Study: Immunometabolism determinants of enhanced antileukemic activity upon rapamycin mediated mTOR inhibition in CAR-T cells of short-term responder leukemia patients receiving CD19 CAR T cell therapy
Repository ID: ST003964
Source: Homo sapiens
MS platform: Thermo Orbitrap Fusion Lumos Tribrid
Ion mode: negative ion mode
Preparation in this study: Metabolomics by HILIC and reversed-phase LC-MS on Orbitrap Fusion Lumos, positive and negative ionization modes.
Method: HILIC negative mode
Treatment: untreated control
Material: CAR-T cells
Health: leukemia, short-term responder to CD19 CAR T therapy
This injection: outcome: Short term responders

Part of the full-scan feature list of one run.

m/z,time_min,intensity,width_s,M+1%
232.9247,2.28,1.8e5,75,-
116.9330,2.28,1.2e5,14,-
201.1132,2.28,9.2e4,191,-
287.9697,2.28,6.5e4,8,-
112.9898,2.29,1.4e5,14,-
156.0014,2.29,1.2e5,205,-
369.9974,2.29,8.8e4,87,-
100.9259,2.29,7.1e4,188,-
263.9498,2.30,3.9e5,154,-
257.1759,2.30,1.6e5,19,-
229.1445,2.30,1.1e5,40,-
323.9612,2.30,9.8e4,80,-
221.0307,2.30,6.4e4,80,-
349.1061,2.30,4.4e4,9,-
257.9473,2.31,1.0e5,218,-
290.1761,2.31,9.9e4,195,-
180.0416,2.31,5.7e4,92,-
263.9399,2.32,4.2e5,197,-
116.9243,2.33,1.1e5,5,-
114.9493,2.34,1.9e5,212,-
112.9812,2.35,8.7e4,5,-
114.9205,2.35,5.0e4,10,-
173.0042,2.39,7.2e4,68,-
328.1683,2.39,5.7e4,74,-
196.9944,2.40,1.9e5,85,-
379.2521,2.40,1.1e5,82,-
257.1031,2.40,5.0e4,78,-
202.9576,2.40,5.0e4,132,-
299.1865,2.41,4.4e4,85,-
160.9432,2.43,1.4e5,196,-
288.9886,2.44,1.5e5,5,-
341.1963,2.44,4.7e4,7,-
288.0293,2.44,4.7e4,25,-
265.9469,2.45,1.4e5,77,-
419.2573,2.45,1.0e5,7,-
287.9698,2.45,7.8e4,9,-
329.1525,2.45,7.0e4,83,-
112.9893,2.46,1.3e5,5,-
158.9457,2.46,8.1e4,11,-
182.9969,2.46,4.6e4,5,-
239.9703,2.46,4.4e4,42,-
179.0544,2.47,5.2e5,43,9
381.3740,2.47,5.1e4,31,-
786.5094,2.48,5.9e4,29,-
225.1497,2.49,4.5e4,41,-
156.9447,2.50,5.2e5,215,-
186.1136,2.50,7.0e4,56,-
114.9205,2.50,6.1e4,12,-
278.1847,2.50,5.6e4,95,-
185.0455,2.50,7.0e4,121,-
257.0780,2.52,5.4e4,10,-
762.5088,2.52,5.4e4,23,-
116.9335,2.53,1.8e5,13,-
112.9895,2.53,1.3e5,17,-
121.0139,2.53,4.6e4,106,-
315.1450,2.54,4.4e4,6,-
133.0142,2.54,4.7e4,99,-
123.0564,2.54,4.4e4,19,-
285.8880,2.55,1.4e5,145,-
288.0096,2.55,1.2e5,23,-
243.1602,2.56,2.6e5,22,18
172.0979,2.56,5.4e4,77,-
391.2257,2.57,6.4e4,10,-
765.5280,2.57,4.3e4,7,-
158.9467,2.58,8.6e4,21,-
88.0040,2.58,7.6e4,172,-
200.1292,2.58,6.4e4,16,-
213.0768,2.58,5.1e4,115,-
187.0976,2.59,1.5e5,24,-
114.9206,2.59,6.1e4,4,-
125.0972,2.59,5.1e4,18,-
168.9994,2.60,7.2e4,13,-
241.0721,2.60,5.1e4,33,-
373.0455,2.60,4.9e4,14,-
145.0870,2.61,1.2e5,34,-
788.5239,2.61,6.1e4,35,-
283.9632,2.61,4.4e4,66,-
114.9206,2.62,6.6e4,3,-
112.9897,2.63,1.3e5,19,-
136.9669,2.63,7.3e4,46,-
159.0299,2.64,7.4e4,23,-
273.1345,2.64,6.5e4,88,-
172.0880,2.64,4.9e4,9,-
127.8974,2.65,8.9e4,37,-
109.0408,2.65,4.4e4,87,-
302.0098,2.65,4.3e4,12,-
149.9447,2.66,2.1e5,46,-
136.8629,2.66,1.5e5,37,-
138.0561,2.66,5.7e4,18,-
270.2156,2.66,4.5e4,22,-
248.0801,2.67,2.0e5,84,-
102.0277,2.67,1.9e5,14,-
182.9550,2.67,1.3e5,44,-
88.0149,2.67,4.4e4,11,-
123.9021,2.68,5.4e5,39,-
117.0193,2.68,2.2e5,90,-
130.9312,2.68,1.5e5,38,-
144.0666,2.68,7.0e4,82,-
114.9204,2.68,6.2e4,9,-
351.1031,2.68,4.7e4,10,-
790.5400,2.68,4.5e4,24,-
147.0299,2.69,3.0e5,29,-
150.0561,2.69,2.0e5,18,-
116.9336,2.69,1.8e5,20,-
356.1036,2.69,1.1e5,9,-
227.1289,2.69,9.7e4,34,-
158.9465,2.69,8.3e4,18,-
150.0642,2.69,6.3e4,17,-
376.1250,2.69,4.6e4,10,-
97.9314,2.70,4.5e4,5,-
125.8999,2.71,2.3e5,40,-
103.9567,2.71,1.8e5,41,-
158.0612,2.71,6.5e4,28,-
147.9466,2.72,4.4e5,42,-
149.0608,2.72,4.1e5,13,-
313.1294,2.72,3.5e5,12,-
349.1061,2.72,1.6e5,12,19
113.9943,2.72,8.6e4,212,-
227.0925,2.73,8.7e4,47,-
214.8327,2.73,6.6e4,35,-
208.0476,2.73,5.6e4,18,-
452.4112,2.73,4.5e4,60,-
296.0823,2.73,4.4e4,11,-
207.0510,2.74,4.1e5,25,-
134.8653,2.74,3.7e5,37,-
144.0455,2.74,1.3e5,38,-
116.9236,2.74,7.7e4,10,-
764.5243,2.74,7.7e4,34,-
212.8347,2.74,6.4e4,27,-
373.1505,2.74,5.4e4,13,-
329.2337,2.74,4.3e4,8,-
135.0601,2.75,8.2e4,11,-
105.9549,2.75,7.8e4,44,-
146.0459,2.75,7.6e4,52,-
314.1329,2.75,6.0e4,14,-
182.9978,2.75,4.4e4,4,-
740.5248,2.76,3.7e5,31,43
183.0062,2.76,1.1e5,28,-
738.5094,2.76,9.6e4,29,52
298.0149,2.76,9.3e4,20,-
287.9794,2.77,3.4e5,91,-
211.0588,2.77,1.2e5,24,-
241.0832,2.77,8.1e4,13,-
287.9698,2.77,7.9e4,8,-
712.4935,2.77,7.2e4,25,-
193.1598,2.77,6.6e4,89,-
242.4978,2.77,5.5e4,84,-
283.2460,2.77,4.3e4,13,-
264.9507,2.78,5.3e4,15,-
96.0091,2.78,4.2e4,14,-
195.0448,2.79,1.8e5,211,-
266.1609,2.79,1.1e5,14,-
96.9601,2.79,5.2e4,200,-
180.9568,2.80,2.8e5,47,-
223.7983,2.80,2.0e5,34,-
221.8005,2.80,1.5e5,35,-
225.7960,2.80,1.1e5,32,-
112.0405,2.80,5.3e4,191,-
132.8679,2.81,5.0e5,38,-
288.0096,2.81,1.1e5,47,-
247.8429,2.81,7.5e4,35,-
298.0471,2.81,5.1e4,19,-
163.9415,2.82,6.7e4,35,-
160.9374,2.84,2.1e5,62,-
114.9206,2.84,6.2e4,9,-
305.9868,2.84,5.7e4,73,-
248.5817,2.86,6.4e4,66,-
166.0145,2.86,4.4e4,74,-
74.0328,2.86,4.2e4,22,-
243.1796,2.86,4.2e4,35,-
101.0245,2.87,5.0e5,94,-
132.9294,2.88,7.9e4,34,-
121.9719,2.89,9.0e4,15,-
154.9475,2.89,7.4e4,69,-
115.0150,2.89,5.4e4,12,-
92.9754,2.89,4.5e4,11,-
165.0193,2.90,5.6e5,30,9
114.9204,2.90,5.7e4,5,-
325.1664,2.90,5.7e4,165,-
126.9051,2.90,4.6e4,20,-
462.1358,2.90,4.2e4,20,-
180.0337,2.91,9.2e4,205,-
246.9844,2.91,5.0e4,17,-
156.9909,2.92,1.1e5,201,-
295.1819,2.92,7.6e4,329,-
245.8449,2.92,6.4e4,35,-
283.1916,2.92,5.5e4,39,-
172.9579,2.92,2.7e5,82,-
116.9335,2.92,1.9e5,7,-
775.5500,2.92,1.4e5,11,73
116.0100,2.92,1.4e5,184,-
135.8948,2.93,8.7e4,13,-
773.5346,2.93,7.7e4,9,60
120.0568,2.93,5.6e4,78,-
254.9611,2.93,5.2e4,72,-
315.2540,2.93,4.7e4,15,-
723.5175,2.93,4.5e4,16,-
114.9206,2.94,5.1e4,4,-
183.0052,2.95,5.2e4,20,-
746.5128,2.96,6.0e4,13,-
